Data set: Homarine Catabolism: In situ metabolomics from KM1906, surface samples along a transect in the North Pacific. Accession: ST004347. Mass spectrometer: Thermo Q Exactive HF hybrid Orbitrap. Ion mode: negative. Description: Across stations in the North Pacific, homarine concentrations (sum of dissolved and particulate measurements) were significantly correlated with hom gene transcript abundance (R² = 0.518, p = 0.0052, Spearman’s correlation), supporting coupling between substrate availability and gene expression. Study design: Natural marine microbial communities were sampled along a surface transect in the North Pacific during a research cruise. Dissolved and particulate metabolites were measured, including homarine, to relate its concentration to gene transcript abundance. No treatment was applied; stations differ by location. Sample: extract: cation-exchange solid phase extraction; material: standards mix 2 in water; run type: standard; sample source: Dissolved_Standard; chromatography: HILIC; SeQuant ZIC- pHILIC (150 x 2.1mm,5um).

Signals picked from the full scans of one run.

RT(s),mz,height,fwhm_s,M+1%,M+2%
552,344.059,9.7e4,17,-,-
553,215.092,1.5e5,27,-,-
554,457.103,1.4e5,18,-,-
554,212.017,1.2e5,25,-,-
554,272.884,1.8e5,40,-,-
554,130.094,5.4e4,11,-,-
555,170.996,9.6e4,18,-,-
555,338.019,7.7e4,66,-,-
555,172.142,7.5e4,63,-,-
555,243.197,7.0e4,53,-,-
556,271.228,8.6e4,102,-,-
556,295.264,7.5e4,102,-,-
557,213.074,4.0e5,10,-,-
557,287.078,2.4e5,15,-,-
557,477.080,1.3e5,15,-,-
557,111.055,8.6e4,8,-,-
557,116.034,6.4e4,6,-,-
557,255.089,5.6e4,15,-,-
557,155.946,5.6e4,9,-,-
558,195.905,1.7e5,70,-,-
558,260.114,1.4e5,24,-,-
558,229.072,6.7e4,11,-,-
558,203.869,6.3e4,18,-,-
558,196.903,6.2e4,13,-,-
558,211.912,5.8e4,15,-,-
558,217.144,5.5e4,30,-,-
559,215.165,8.8e4,114,-,-
559,107.024,5.6e4,5,-,-
559,166.022,5.4e4,12,-,-
560,203.092,4.3e5,85,-,-
560,107.035,4.0e5,7,-,-
560,83.024,3.9e5,7,-,-
560,132.056,3.3e5,8,-,-
560,171.066,2.6e5,136,-,-
560,91.029,2.4e5,7,-,-
560,95.975,1.9e5,31,-,-
560,145.051,1.5e5,8,-,-
560,217.108,1.2e5,61,-,-
560,136.051,1.0e5,12,-,-
560,163.061,9.0e4,8,-,-
